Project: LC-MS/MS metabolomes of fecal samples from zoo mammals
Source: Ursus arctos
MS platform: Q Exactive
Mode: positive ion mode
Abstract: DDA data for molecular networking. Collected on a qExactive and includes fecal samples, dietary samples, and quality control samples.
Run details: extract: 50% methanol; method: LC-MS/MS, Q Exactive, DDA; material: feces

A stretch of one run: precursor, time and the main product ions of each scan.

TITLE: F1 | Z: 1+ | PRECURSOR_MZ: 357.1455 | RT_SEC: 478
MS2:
113.0708 999
357.1482 991
292.9132 625
310.9003 588
315.2295 525
309.9001 341
209.8759 271
239.8865 210
269.8750 204
248.7996 158
181.8491 149
66.0105 139
56.0634 120

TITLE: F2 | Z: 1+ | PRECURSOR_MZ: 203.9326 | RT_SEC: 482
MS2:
192.1160 999
121.9566 245
112.9664 234
111.9681 225
144.0817 206
162.9071 185
183.1104 136
151.0517 135
193.1161 115
160.0557 102
129.9787 51
113.0711 44
121.0945 43
139.1054 41
139.9672 38
187.0164 37
171.0204 30
152.0707 29
154.1751 27
66.8818 23

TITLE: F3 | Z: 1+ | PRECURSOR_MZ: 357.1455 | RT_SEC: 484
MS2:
113.0709 999
315.2298 846
292.9120 407
251.8647 347
80.9480 304
244.8938 252
357.1444 246
310.8984 230
269.8732 225
172.9994 192
239.8887 190
190.1799 186
190.1977 175
226.2640 160

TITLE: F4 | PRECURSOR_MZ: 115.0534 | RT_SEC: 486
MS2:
58.0654 999
87.0916 679
56.0498 143

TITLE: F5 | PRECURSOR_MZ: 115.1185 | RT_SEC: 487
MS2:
58.0654 999
87.0916 687
56.0498 130

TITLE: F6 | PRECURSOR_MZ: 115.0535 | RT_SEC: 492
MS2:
58.0654 999
87.0916 640
56.0498 127

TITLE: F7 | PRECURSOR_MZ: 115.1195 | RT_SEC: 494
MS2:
58.0654 999
87.0916 676
56.0497 144

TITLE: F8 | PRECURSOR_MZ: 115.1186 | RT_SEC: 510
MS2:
58.0654 999
87.0916 663
56.0498 126

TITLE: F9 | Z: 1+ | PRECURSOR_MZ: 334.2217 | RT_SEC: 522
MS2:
172.1154 999
334.2222 529
116.0528 525
222.0981 268
57.0702 207
146.0638 159
71.0856 47
204.0873 47
59.9907 45
278.7616 30
165.9599 29
55.0546 28
72.0806 26

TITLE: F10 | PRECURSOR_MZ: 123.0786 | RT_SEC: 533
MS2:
82.0525 999
123.0788 80
81.0446 36

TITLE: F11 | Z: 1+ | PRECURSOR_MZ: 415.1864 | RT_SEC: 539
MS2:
116.0528 999
172.1153 857
57.0702 252
59.9904 150
415.1852 70
243.0734 25
370.6587 22
315.1503 20

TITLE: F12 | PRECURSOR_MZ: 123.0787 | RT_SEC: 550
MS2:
82.0525 999
123.0793 26
81.0446 20

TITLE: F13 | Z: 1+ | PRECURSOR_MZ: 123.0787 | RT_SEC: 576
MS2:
82.0525 999
123.0788 64
81.0447 49

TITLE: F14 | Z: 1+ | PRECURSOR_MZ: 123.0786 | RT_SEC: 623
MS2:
82.0525 999
81.0446 40
114.9946 31

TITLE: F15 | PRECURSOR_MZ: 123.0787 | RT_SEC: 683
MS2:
82.0525 999
123.0789 79
81.0448 62

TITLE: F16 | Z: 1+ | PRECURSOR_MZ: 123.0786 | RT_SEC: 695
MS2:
82.0525 999
81.0447 63
123.0787 42
95.0603 25

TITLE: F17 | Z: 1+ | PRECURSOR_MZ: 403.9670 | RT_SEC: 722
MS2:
215.0111 999
233.0216 601
232.0245 386
214.0140 375
189.0165 257
113.0708 244
171.0211 214
170.0243 183
187.0162 167
256.0371 154
189.0322 149
217.0122 119
235.0223 108
255.0407 49
207.0267 39
171.1382 38
266.8734 38
302.8256 34
212.0484 32
284.8836 31
188.0351 30
205.0272 29
275.9327 28
191.0117 26
115.0868 26
300.9427 21
327.8764 20
148.1361 20

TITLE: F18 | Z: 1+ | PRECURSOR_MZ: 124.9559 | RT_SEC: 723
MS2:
81.0143 999
90.0196 650
60.9579 338
102.0218 139
83.0603 120
72.0089 119
101.0248 65
99.0247 39
120.0326 37
84.0113 29
84.9457 21
93.0239 21

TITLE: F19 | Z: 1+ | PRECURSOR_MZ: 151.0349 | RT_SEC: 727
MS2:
111.0200 999
88.0041 833
119.0633 765
87.0039 460
97.0093 408
108.0561 324
113.0707 301
113.9635 246
128.0190 229
115.9639 224
96.0204 187
100.0241 184
110.0198 168
138.9798 140
133.9744 126
78.9987 112
131.9740 105
98.0133 91
119.0364 86
140.9510 86
105.0258 82
67.9349 78
99.0134 62
126.9717 60
77.9985 56
82.0136 55
118.0346 52
68.9427 50
112.9664 49
96.0095 44
109.9586 37
110.0087 34
105.0030 32
131.0720 32
105.9629 31
110.0577 31

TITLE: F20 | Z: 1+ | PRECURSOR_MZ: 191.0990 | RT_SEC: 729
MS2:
105.9629 999
149.9527 363
140.9511 222
167.9632 200
126.9719 167
144.9824 65
146.9742 61
67.9349 54
128.0192 43
141.9594 42
128.9512 33
68.9427 32
85.9455 23
118.9431 22
119.9509 20

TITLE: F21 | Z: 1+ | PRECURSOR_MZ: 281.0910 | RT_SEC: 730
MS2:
217.0492 999
199.0386 437
84.9596 179
240.0650 134
235.0597 94
189.0544 35
102.9700 30

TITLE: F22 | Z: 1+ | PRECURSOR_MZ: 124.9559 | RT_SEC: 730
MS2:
81.0143 999
90.0196 786
60.9579 340
72.0089 118
83.0603 64
99.0247 63
102.0220 33

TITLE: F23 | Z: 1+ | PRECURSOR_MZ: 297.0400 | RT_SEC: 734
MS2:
215.0110 999
113.0708 804
171.0213 519
233.0215 488
201.0717 429
228.0195 358
187.0162 355
189.0319 290
274.0247 170
256.0376 115
214.9736 114
232.9861 88
205.0267 83
212.0475 71
230.0348 48
232.9263 45
229.0269 44
224.0886 43
219.0823 38
170.0252 38
183.0617 36
173.0768 35
85.0759 34
251.0351 33
228.0415 31
99.0551 31
214.0168 30
186.0077 29
183.9933 26
232.0264 26
250.9353 24
231.8995 23
202.0040 21
229.9984 20

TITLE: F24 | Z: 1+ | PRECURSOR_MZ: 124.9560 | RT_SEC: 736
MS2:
81.0143 999
90.0195 861
60.9579 419
72.0091 182
83.0603 177
102.0218 122
84.0444 50
81.0699 41
83.0493 34
56.0498 33
99.0249 28
96.0444 28
79.0541 28
101.0246 27
83.9295 26
97.0393 25
97.0761 25
120.0324 24

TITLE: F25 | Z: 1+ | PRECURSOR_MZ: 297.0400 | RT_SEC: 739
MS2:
215.0111 999
113.0709 780
171.0214 510
233.0216 450
187.0163 329
228.0196 298
231.8993 292
201.0719 277
189.0319 269
256.0377 135
274.0251 134
232.9003 119
214.9736 105
205.0267 90
232.9860 89
212.0475 77
213.8882 69
208.8834 62
230.0350 56
233.8991 41
254.9151 39
229.0265 36
186.0090 35
113.9639 30
251.0349 28
214.8914 27
219.0824 26
228.0416 26
115.0865 25
99.0551 24
246.0305 24
249.9112 24
204.0199 22
85.0760 22
183.0614 21

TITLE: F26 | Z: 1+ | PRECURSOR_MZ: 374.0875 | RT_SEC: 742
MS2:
113.0709 999
260.0088 650
187.0166 598
253.8806 409
188.0237 344
114.0788 269
205.0270 168
279.8967 134
284.0914 60
309.8758 57
202.0030 52
197.8915 46
208.0140 44
214.0037 40
204.0191 39
268.0618 36
307.9361 36
228.0447 34
276.8976 34
235.8705 33
222.0302 33
115.9793 33
236.8806 31
115.0865 31
215.9017 28
215.0104 28
190.0033 28
254.8885 23

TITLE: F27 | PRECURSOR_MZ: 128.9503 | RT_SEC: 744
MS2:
86.0063 999
111.9683 593
85.0068 574
95.0116 223
94.0120 183
88.0758 69
97.0159 52
77.0010 45
109.0223 39
108.0226 38
122.0192 33
93.0204 32

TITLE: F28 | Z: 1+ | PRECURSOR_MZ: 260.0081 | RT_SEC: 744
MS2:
113.0709 999
114.0789 242
188.0242 188
173.0237 83
177.0072 80
155.9748 63
191.0114 59
187.0164 56
208.0136 48
173.0009 47
149.0118 28
170.9848 26
225.8861 26
205.0273 25
196.0392 23
215.0127 22
115.9797 21
155.0131 20

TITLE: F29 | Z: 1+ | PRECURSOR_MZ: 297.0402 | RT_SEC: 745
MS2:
215.0110 999
113.0708 621
171.0213 551
233.0216 486
187.0163 345
201.0719 283
189.0319 261
228.0195 176
256.0374 114
205.0266 101
212.0479 76
274.0245 72
214.9738 72
231.8990 71
232.9875 47
85.0759 43
232.9009 30
224.0876 26
219.0823 25
115.0865 25
229.0269 24
183.0612 23
208.8828 21

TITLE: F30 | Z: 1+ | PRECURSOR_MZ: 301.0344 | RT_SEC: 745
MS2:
113.0709 999
114.0788 273
188.0242 261
187.0163 172
260.0086 154
253.8808 100
236.8772 86
254.8876 82
202.0034 80
205.0269 70
214.0035 50
170.9851 49
115.9791 43
197.8905 43
235.8699 41
208.0137 38
191.0122 34
220.0140 32
215.9011 31
190.0029 24
173.0010 23

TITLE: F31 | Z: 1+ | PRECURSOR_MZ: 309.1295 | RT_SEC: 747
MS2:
309.1303 999
220.9055 442
113.0707 227
221.9061 192
202.8954 161
155.9745 63
141.9589 57
159.9694 52
246.0294 45
203.8974 39
228.0190 39
238.9154 38
137.0684 36
286.9207 35
115.0872 31
247.8882 30
164.0433 30
55.0577 24

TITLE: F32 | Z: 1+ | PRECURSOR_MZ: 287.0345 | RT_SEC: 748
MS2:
222.9930 999
204.9825 411
246.0085 126
113.0709 30

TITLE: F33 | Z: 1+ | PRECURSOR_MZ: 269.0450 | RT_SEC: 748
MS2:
187.0163 999
205.0269 342
113.0709 319
228.0427 92
183.0117 81
228.0194 61
173.0006 33
228.2327 33
115.0866 28
208.8831 26
136.0616 24
200.0250 23

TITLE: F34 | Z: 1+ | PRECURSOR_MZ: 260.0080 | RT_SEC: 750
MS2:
113.0709 999
114.0788 218
188.0244 209
177.0073 71
191.0111 68
173.0006 68
187.0165 67
149.0121 59
173.0230 45
115.9794 44
208.0125 35
202.0034 21

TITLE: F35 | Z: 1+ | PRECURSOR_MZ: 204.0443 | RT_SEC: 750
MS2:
163.0179 999
181.0285 436
121.9577 411
145.0075 352
192.1160 151
113.9636 118
151.0183 85
111.9683 81
139.9682 71
139.9817 56
160.0567 54
133.0074 53
186.0338 42
131.9742 41
204.0440 38
151.0514 34
193.1156 31
144.0819 29
113.0707 28
162.9841 27
125.0024 23
129.9789 21
97.0074 21
183.1112 20

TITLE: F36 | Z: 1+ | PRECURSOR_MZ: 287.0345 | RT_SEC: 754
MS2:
222.9929 999
204.9824 422
246.0089 105
113.0709 21

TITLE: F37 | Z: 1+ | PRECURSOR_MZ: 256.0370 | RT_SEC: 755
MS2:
171.0214 999
113.0709 737
215.0110 632
187.0163 568
189.0319 568
233.0216 307
205.0267 151
212.0479 82
85.0760 49
173.0007 42
256.0369 36
228.0426 28

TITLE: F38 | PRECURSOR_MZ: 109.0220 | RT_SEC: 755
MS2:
87.0040 999
86.0063 759
96.0092 86
95.0118 62
78.0752 57

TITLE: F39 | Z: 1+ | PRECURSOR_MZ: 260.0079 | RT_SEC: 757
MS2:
113.0709 999
114.0788 217
188.0240 194
177.0063 72
173.0010 57
191.0114 55
187.0166 53
208.0140 42
115.9795 39
149.0124 39
155.9748 36
170.9847 34
202.0031 31

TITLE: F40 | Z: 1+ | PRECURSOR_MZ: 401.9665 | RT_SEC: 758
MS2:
215.0111 999
233.0216 517
171.0214 210
113.0709 195
187.0165 131
189.0318 114
256.0377 83
264.8723 75
282.8828 51
205.0268 39
304.9520 35
308.8072 33
212.0476 29
